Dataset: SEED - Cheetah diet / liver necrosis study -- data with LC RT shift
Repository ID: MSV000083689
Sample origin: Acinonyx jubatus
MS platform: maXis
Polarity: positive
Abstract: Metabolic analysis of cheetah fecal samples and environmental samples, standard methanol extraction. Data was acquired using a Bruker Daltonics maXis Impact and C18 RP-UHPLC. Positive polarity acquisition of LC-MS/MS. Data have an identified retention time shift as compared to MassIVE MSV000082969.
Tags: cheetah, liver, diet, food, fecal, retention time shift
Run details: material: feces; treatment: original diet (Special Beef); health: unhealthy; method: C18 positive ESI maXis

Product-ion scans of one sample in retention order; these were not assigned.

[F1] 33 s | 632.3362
```
1. (136.0761,149)
2. (158.0912,74)
3. (175.1212,150)
4. (201.1203,60)
5. (210.0486,73)
6. (233.1281,60)
7. (245.1091,55)
8. (258.1093,69)
9. (271.1803,88)
10. (309.1215,53)
11. (327.1323,104)
12. (358.2088,72)
13. (377.1555,85)
14. (503.2988,80)
15. (614.3234,70)
16. (632.3332,999)
```

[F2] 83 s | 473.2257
```
1. (116.0703,128)
2. (161.0706,75)
3. (195.0766,749)
4. (196.0802,78)
5. (213.0908,59)
6. (223.0711,999)
7. (224.0759,208)
8. (232.1402,49)
9. (294.1447,155)
10. (322.1373,155)
```

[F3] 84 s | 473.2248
```
1. (116.0706,151)
2. (122.0601,30)
3. (166.0498,62)
4. (167.0816,47)
5. (195.0771,764)
6. (196.0809,85)
7. (213.0847,32)
8. (223.0721,999)
9. (224.0768,124)
10. (232.1474,30)
11. (294.1435,56)
12. (322.1428,71)
```

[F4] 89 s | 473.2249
```
1. (116.0716,130)
2. (122.0617,31)
3. (161.0728,32)
4. (195.0773,515)
5. (196.0791,71)
6. (213.0868,45)
7. (223.0718,999)
8. (224.0753,150)
9. (294.1461,94)
10. (322.1418,49)
```

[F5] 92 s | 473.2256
```
1. (116.0714,104)
2. (195.0774,651)
3. (196.0797,73)
4. (223.0716,999)
5. (224.0744,126)
6. (294.1440,102)
7. (322.1406,90)
```

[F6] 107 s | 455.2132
```
1. (116.0714,161)
2. (122.0597,37)
3. (133.0771,37)
4. (161.0723,51)
5. (195.0771,711)
6. (196.0772,64)
7. (213.0929,35)
8. (223.0717,999)
9. (224.0738,62)
10. (232.1473,45)
11. (294.1457,87)
```

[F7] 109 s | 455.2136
```
1. (116.0720,143)
2. (122.0600,58)
3. (161.0740,58)
4. (166.0512,49)
5. (167.0796,48)
6. (195.0767,832)
7. (196.0818,142)
8. (223.0371,31)
9. (223.0718,999)
10. (224.0762,91)
11. (232.1417,49)
12. (294.1468,142)
13. (322.1404,36)
```

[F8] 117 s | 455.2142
```
1. (116.0721,94)
2. (195.0770,666)
3. (196.0807,97)
4. (223.0717,999)
5. (224.0746,125)
6. (232.1429,36)
7. (294.1452,90)
8. (322.1391,52)
```

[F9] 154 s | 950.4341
```
1. (70.0674,54)
2. (138.0542,84)
3. (231.1341,55)
4. (233.1290,77)
5. (261.1220,132)
6. (366.1371,46)
7. (383.1996,142)
8. (445.2273,43)
9. (501.0983,41)
10. (558.2787,125)
11. (559.2736,90)
12. (570.2468,48)
13. (590.2690,42)
14. (650.3096,52)
15. (690.3202,172)
16. (691.3235,70)
17. (787.3712,85)
18. (818.3964,180)
19. (819.4114,73)
20. (836.3808,41)
21. (950.4368,999)
```

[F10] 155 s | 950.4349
```
1. (163.0630,58)
2. (204.0874,80)
3. (231.1332,42)
4. (233.1244,84)
5. (261.1228,83)
6. (262.1237,42)
7. (558.2759,143)
8. (559.2708,56)
9. (588.2679,45)
10. (650.3098,37)
11. (690.3181,131)
12. (691.3298,98)
13. (787.3842,78)
14. (818.3860,98)
15. (819.3967,94)
16. (950.4326,999)
```

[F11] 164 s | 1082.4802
```
1. (186.0753,35)
2. (233.1244,86)
3. (234.1313,37)
4. (261.1210,61)
5. (284.1712,35)
6. (367.1410,43)
7. (558.2797,82)
8. (588.2682,45)
9. (655.3338,39)
10. (690.3216,69)
11. (691.3260,59)
12. (818.3904,35)
13. (819.3950,50)
14. (822.3635,100)
15. (823.3753,57)
16. (919.4225,118)
17. (950.4273,221)
18. (951.4432,74)
19. (952.4478,48)
20. (1080.4642,34)
21. (1080.5352,32)
22. (1082.4789,999)
```

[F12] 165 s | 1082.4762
```
1. (168.0644,53)
2. (233.1306,73)
3. (261.1240,70)
4. (366.1411,46)
5. (690.3143,75)
6. (787.3753,66)
7. (818.3909,70)
8. (822.3541,151)
9. (823.3575,59)
10. (882.8453,43)
11. (919.4214,83)
12. (924.6813,37)
13. (950.4356,137)
14. (951.4285,112)
15. (952.4310,53)
16. (1082.4723,999)
```

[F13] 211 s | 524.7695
```
1. (70.0665,74)
2. (84.0437,35)
3. (86.0976,68)
4. (101.0711,42)
5. (136.0764,59)
6. (143.1161,36)
7. (157.0614,36)
8. (157.0970,169)
9. (175.0742,45)
10. (187.1078,999)
11. (188.1101,43)
12. (205.1010,178)
13. (216.0975,83)
14. (233.0913,44)
15. (285.1190,67)
16. (298.1829,48)
17. (300.1910,39)
18. (303.1314,45)
19. (325.1862,52)
20. (360.1116,35)
21. (412.2255,38)
22. (517.2100,41)
```

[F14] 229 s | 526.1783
```
1. (369.1785,43)
2. (387.1871,94)
3. (388.1893,31)
4. (405.1971,97)
5. (423.2051,77)
6. (467.1426,36)
7. (485.1524,615)
8. (486.1554,148)
9. (487.1523,45)
10. (503.1621,999)
11. (504.1662,258)
12. (505.1649,95)
13. (521.1761,53)
```

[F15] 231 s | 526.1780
```
1. (165.0983,57)
2. (213.1237,50)
3. (236.1255,50)
4. (284.1240,53)
5. (351.2348,50)
6. (380.0535,56)
7. (387.1839,58)
8. (393.1944,51)
9. (405.1953,138)
10. (407.1761,52)
11. (423.2068,61)
12. (455.1274,49)
13. (467.1424,72)
14. (468.1601,55)
15. (485.1528,698)
16. (486.1483,84)
17. (487.1495,117)
18. (503.1625,999)
19. (504.1720,152)
20. (505.1679,102)
21. (521.1765,116)
22. (522.1716,65)
```

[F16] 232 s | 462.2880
```
1. (95.0866,86)
2. (104.0526,251)
3. (131.0855,88)
4. (133.0314,330)
5. (150.0587,584)
6. (171.1047,81)
7. (195.1100,56)
8. (213.1655,73)
9. (215.0790,57)
10. (255.1745,55)
11. (277.2176,57)
12. (285.1092,54)
13. (285.1563,213)
14. (308.1186,54)
15. (328.1198,54)
16. (343.1705,131)
17. (344.1719,999)
18. (404.1426,60)
19. (460.2904,67)
```

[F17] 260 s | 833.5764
```
1. (157.1011,38)
2. (335.2370,50)
3. (337.2518,32)
4. (353.2475,999)
5. (354.2510,259)
6. (355.2626,196)
7. (356.2665,48)
8. (371.2581,409)
9. (372.2599,114)
10. (373.2735,195)
11. (374.2767,48)
12. (389.2679,66)
13. (431.2761,110)
```

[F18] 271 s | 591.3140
```
1. (164.9229,44)
2. (182.0793,31)
3. (343.1633,219)
4. (344.1631,57)
5. (355.2632,74)
6. (356.2628,34)
7. (373.2690,35)
8. (409.1842,31)
9. (466.2358,49)
10. (469.2176,44)
11. (554.2477,47)
12. (572.2589,31)
13. (573.2485,27)
14. (588.3433,26)
15. (589.2999,56)
16. (589.4204,31)
17. (591.3140,999)
```

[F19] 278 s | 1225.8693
```
1. (355.2637,714)
2. (356.2670,187)
3. (373.2743,999)
4. (374.2774,255)
5. (375.2812,37)
6. (391.2846,170)
7. (392.2879,47)
8. (799.5707,42)
9. (817.5806,66)
10. (818.5843,38)
```

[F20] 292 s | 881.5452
```
1. (247.1706,60)
2. (337.2534,98)
3. (355.2633,907)
4. (356.2669,246)
5. (357.2786,198)
6. (358.2830,68)
7. (373.2737,999)
8. (374.2772,307)
9. (375.2804,39)
10. (493.1921,34)
11. (511.2039,42)
```

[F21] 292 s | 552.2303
```
1. (85.0294,71)
2. (301.2388,53)
3. (393.2069,54)
4. (395.2273,938)
5. (396.2295,237)
6. (411.2062,81)
7. (413.2351,999)
8. (414.2407,259)
9. (425.3392,64)
10. (426.3220,183)
11. (429.2292,77)
12. (431.2474,409)
13. (432.2504,114)
14. (447.2408,57)
15. (465.2495,59)
16. (483.2622,53)
17. (493.1929,886)
18. (494.1960,267)
19. (495.1985,105)
20. (511.2032,615)
21. (512.2098,119)
22. (549.3386,53)
```

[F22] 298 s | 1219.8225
```
1. (271.1687,36)
2. (335.2353,97)
3. (336.2388,33)
4. (353.2476,741)
5. (354.2516,248)
6. (371.2586,464)
7. (372.2624,119)
8. (373.2690,39)
9. (389.2691,999)
10. (390.2734,243)
11. (391.2742,53)
12. (395.2610,45)
13. (407.2794,872)
14. (408.2833,252)
15. (429.2604,30)
16. (796.5491,32)
17. (813.5532,145)
18. (814.5540,78)
```

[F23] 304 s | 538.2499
```
1. (162.1126,44)
2. (357.2824,19)
3. (445.2260,19)
4. (481.1637,21)
5. (502.2313,110)
6. (503.2349,43)
7. (520.2433,167)
8. (521.2455,71)
9. (535.3510,26)
10. (538.2511,999)
```

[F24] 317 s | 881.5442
```
1. (337.2538,51)
2. (339.2685,41)
3. (355.2640,999)
4. (356.2675,265)
5. (357.2791,538)
6. (358.2831,146)
7. (373.2743,708)
8. (374.2773,197)
9. (375.2838,33)
10. (391.2839,38)
```

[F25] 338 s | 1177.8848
```
1. (339.2690,56)
2. (357.2793,999)
3. (358.2827,261)
4. (359.2859,34)
5. (375.2895,272)
6. (376.2930,73)
```

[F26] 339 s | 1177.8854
```
1. (339.2704,59)
2. (357.2796,999)
3. (358.2827,283)
4. (359.2860,35)
5. (375.2898,221)
6. (376.2928,56)
```

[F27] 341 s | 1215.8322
```
1. (823.5393,999)
2. (824.5433,514)
3. (825.5466,157)
```

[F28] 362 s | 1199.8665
```
1. (415.2827,999)
2. (416.2863,261)
3. (417.2895,43)
4. (433.2930,120)
5. (434.2968,31)
6. (807.5743,180)
7. (808.5782,102)
```

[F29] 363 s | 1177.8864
```
1. (339.2690,144)
2. (340.2722,38)
3. (357.2796,999)
4. (358.2829,579)
5. (359.2861,73)
6. (375.2898,376)
7. (376.2934,100)
8. (393.3002,42)
9. (767.5824,60)
10. (768.5857,32)
11. (785.5930,270)
12. (786.5963,163)
13. (787.5998,45)
```

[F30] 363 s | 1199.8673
```
1. (415.2829,999)
2. (416.2863,263)
3. (417.2894,43)
4. (433.2933,115)
5. (434.2970,30)
6. (807.5751,186)
7. (808.5789,100)
```

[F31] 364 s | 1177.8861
```
1. (339.2688,113)
2. (357.2796,999)
3. (358.2829,445)
4. (359.2860,56)
5. (375.2897,279)
6. (376.2932,73)
7. (393.3002,30)
8. (767.5822,43)
9. (785.5921,206)
10. (786.5954,111)
```

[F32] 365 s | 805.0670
```
1. (357.2795,207)
2. (358.2827,53)
3. (413.2667,186)
4. (414.2701,51)
5. (415.2821,999)
6. (416.2856,195)
7. (433.2932,119)
8. (608.4191,31)
```

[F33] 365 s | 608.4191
```
1. (149.1335,32)
2. (161.1326,48)
3. (175.1492,34)
4. (195.1386,51)
5. (215.1822,45)
6. (221.1529,45)
7. (247.1679,37)
8. (275.2006,33)
9. (321.2584,35)
10. (339.2703,58)
11. (357.2795,999)
12. (358.2827,289)
13. (359.2848,43)
14. (413.2339,78)
15. (429.2323,101)
16. (431.2473,400)
17. (432.2483,85)
18. (447.2414,111)
19. (449.2571,361)
20. (450.2592,98)
21. (467.2692,134)
22. (468.2750,40)
```

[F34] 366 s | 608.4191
```
1. (163.1504,88)
2. (165.0912,599)
3. (166.0990,81)
4. (176.1498,67)
5. (181.1245,85)
6. (207.1374,74)
7. (229.1944,109)
8. (235.1688,93)
9. (339.2687,173)
10. (357.2794,999)
11. (358.2804,340)
12. (413.2397,104)
13. (415.2824,106)
14. (429.2322,180)
15. (431.2467,563)
16. (432.2509,142)
17. (447.2366,126)
18. (448.2483,83)
19. (449.2594,567)
20. (450.2574,109)
21. (467.2681,190)
22. (468.2716,63)
```

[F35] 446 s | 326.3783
```
1. (186.2223,307)
2. (326.3780,999)
```

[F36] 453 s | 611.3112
```
1. (82.9456,53)
2. (611.3084,999)
```

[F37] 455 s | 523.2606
```
1. (80.9474,53)
2. (483.3506,59)
3. (523.2548,999)
```

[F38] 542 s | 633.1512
```
1. (184.8877,58)
2. (197.0778,46)
3. (233.0234,37)
4. (267.0013,42)
5. (281.0539,36)
6. (287.0142,43)
7. (299.0641,38)
8. (355.0692,34)
9. (356.0697,39)
10. (357.0694,80)
11. (360.0233,35)
12. (372.1045,71)
13. (631.4542,39)
14. (633.1484,999)
```

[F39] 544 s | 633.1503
```
1. (197.0782,41)
2. (355.0679,41)
3. (356.0724,40)
4. (357.0701,78)
5. (633.1478,999)
```

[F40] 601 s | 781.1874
```
1. (123.0433,28)
2. (167.0585,24)
3. (223.0653,20)
4. (225.0624,25)
5. (237.1091,21)
6. (282.0520,31)
7. (283.0474,31)
8. (283.1159,21)
9. (299.0613,21)
10. (300.0625,30)
11. (301.0557,26)
12. (355.0727,41)
13. (356.0683,77)
14. (357.0671,64)
15. (358.0664,22)
16. (359.0316,46)
17. (361.0229,32)
18. (373.1034,26)
19. (429.0728,21)
20. (431.0941,35)
21. (432.0894,20)
22. (781.1870,999)
```

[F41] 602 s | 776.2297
```
1. (73.0472,94)
2. (184.8866,67)
3. (223.0642,280)
4. (224.0664,107)
5. (225.0440,91)
6. (239.0905,77)
7. (281.0508,105)
8. (285.0093,149)
9. (299.0618,377)
10. (341.0183,163)
11. (355.0705,999)
12. (356.0685,330)
13. (357.0694,203)
14. (359.0294,230)
15. (360.0352,117)
16. (361.0266,71)
17. (371.0999,357)
18. (372.1014,98)
19. (429.0892,176)
20. (430.0890,109)
21. (431.0922,109)
22. (445.1190,120)
```

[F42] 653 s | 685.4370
```
1. (123.0410,155)
2. (132.9883,78)
3. (137.0600,87)
4. (181.0838,103)
5. (193.0854,94)
6. (197.0790,62)
7. (209.0742,75)
8. (219.1386,53)
9. (221.1129,50)
10. (223.0937,70)
11. (237.1093,110)
12. (253.1039,69)
13. (267.1165,64)
14. (269.1371,50)
15. (295.1204,78)
16. (301.2055,57)
17. (325.1637,50)
18. (337.1620,54)
19. (339.1404,61)
20. (683.4241,106)
21. (683.6017,69)
22. (685.4386,999)
```

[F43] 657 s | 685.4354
```
1. (123.0425,65)
2. (137.0571,63)
3. (165.0565,44)
4. (177.0883,43)
5. (181.0829,42)
6. (197.0751,52)
7. (209.0773,40)
8. (231.0565,62)
9. (233.1180,46)
10. (237.0807,40)
11. (237.1107,76)
12. (239.0852,39)
13. (251.1272,48)
14. (263.1257,37)
15. (265.1052,52)
16. (265.1380,42)
17. (267.1185,44)
18. (293.1393,48)
19. (385.1922,37)
20. (683.4368,119)
21. (683.6454,62)
22. (685.4372,999)
```

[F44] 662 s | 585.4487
```
1. (80.9485,37)
2. (123.0422,63)
3. (137.0557,25)
4. (158.9635,62)
5. (179.0677,21)
6. (181.0860,20)
7. (193.0849,38)
8. (195.1026,20)
9. (197.0777,35)
10. (211.0976,29)
11. (221.1180,28)
12. (237.1096,28)
13. (249.1092,26)
14. (295.1459,27)
15. (341.1587,24)
16. (351.1777,19)
17. (529.3871,60)
18. (582.3738,56)
19. (583.2874,23)
20. (583.3372,28)
21. (583.4286,25)
22. (585.4490,999)
```

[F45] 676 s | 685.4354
```
1. (685.4359,999)
```

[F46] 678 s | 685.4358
```
1. (685.4360,999)
```

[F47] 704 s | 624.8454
```
1. (90.9754,39)
2. (158.9653,75)
3. (216.9219,48)
4. (226.9519,111)
5. (455.9882,31)
6. (475.9880,35)
7. (477.9879,36)
8. (540.0038,86)
9. (541.0137,32)
10. (558.0191,48)
11. (622.0276,999)
12. (623.0302,158)
```

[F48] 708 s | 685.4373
```
1. (90.9777,22)
2. (123.0428,39)
3. (132.9888,27)
4. (158.9633,66)
5. (162.9962,18)
6. (175.0355,27)
7. (179.0675,26)
8. (181.0839,27)
9. (193.0846,20)
10. (197.0793,29)
11. (209.0799,19)
12. (216.9238,25)
13. (217.0498,17)
14. (218.9226,41)
15. (226.9534,48)
16. (237.1069,17)
17. (243.9448,24)
18. (253.1027,20)
19. (683.3489,26)
20. (683.4175,20)
21. (683.6290,33)
22. (685.4374,999)
```

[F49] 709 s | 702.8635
```
1. (90.9773,99)
2. (123.0431,50)
3. (137.0562,69)
4. (147.0026,60)
5. (158.9650,295)
6. (162.9983,48)
7. (216.9232,60)
8. (226.9514,999)
9. (231.0665,56)
10. (263.9545,48)
11. (276.9497,43)
12. (294.9400,64)
13. (362.9230,85)
14. (430.9082,56)
15. (700.6464,53)
```

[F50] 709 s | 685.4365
```
1. (80.9477,36)
2. (123.0407,59)
3. (137.0584,43)
4. (158.9642,88)
5. (162.9996,19)
6. (175.0295,24)
7. (193.0842,23)
8. (205.0466,25)
9. (209.0773,31)
10. (216.9237,53)
11. (218.9201,30)
12. (226.9535,59)
13. (235.0939,20)
14. (235.1325,22)
15. (275.0878,18)
16. (293.1364,31)
17. (295.1472,25)
18. (380.1769,23)
19. (683.3214,21)
20. (683.4355,42)
21. (683.6358,22)
22. (685.4400,999)
```

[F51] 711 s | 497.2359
```
1. (90.9773,494)
2. (123.0410,170)
3. (137.0591,49)
4. (153.0532,43)
5. (156.9888,45)
6. (158.9652,999)
7. (161.0185,44)
8. (181.0854,78)
9. (193.0823,96)
10. (195.1016,53)
11. (209.0780,79)
12. (222.9754,58)
13. (223.0927,47)
14. (226.9508,416)
15. (237.1113,116)
16. (283.1166,46)
17. (337.1590,47)
18. (359.2206,45)
19. (494.2296,52)
20. (494.3212,109)
21. (494.5616,50)
22. (495.2447,87)
```

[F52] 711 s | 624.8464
```
1. (90.9774,53)
2. (123.0411,38)
3. (158.9634,74)
4. (216.9229,102)
5. (218.9228,32)
6. (226.9518,144)
7. (475.9951,50)
8. (540.0071,100)
9. (621.5515,34)
10. (622.0296,999)
11. (623.0287,163)
```

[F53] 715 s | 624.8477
```
1. (158.9630,55)
2. (197.0795,32)
3. (216.9226,90)
4. (218.9187,39)
5. (226.9519,103)
6. (413.9748,34)
7. (475.9866,44)
8. (477.9886,49)
9. (540.0099,69)
10. (558.0155,61)
11. (622.0280,999)
12. (623.0328,174)
```

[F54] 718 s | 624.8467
```
1. (90.9769,39)
2. (123.0410,35)
3. (158.9655,97)
4. (216.9239,97)
5. (226.9519,134)
6. (237.1099,33)
7. (477.9841,64)
8. (540.0075,133)
9. (558.0182,34)
10. (622.0287,999)
11. (623.0352,138)
```

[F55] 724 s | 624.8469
```
1. (158.9639,60)
2. (216.9224,116)
3. (218.9184,53)
4. (226.9512,106)
5. (331.9532,30)
6. (477.9879,53)
7. (540.0066,124)
8. (558.0146,39)
9. (622.0280,999)
10. (623.0309,189)
```

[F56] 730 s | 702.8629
```
1. (90.9773,106)
2. (158.9634,302)
3. (226.9518,999)
4. (280.8937,46)
5. (362.9256,131)
6. (430.9149,73)
```
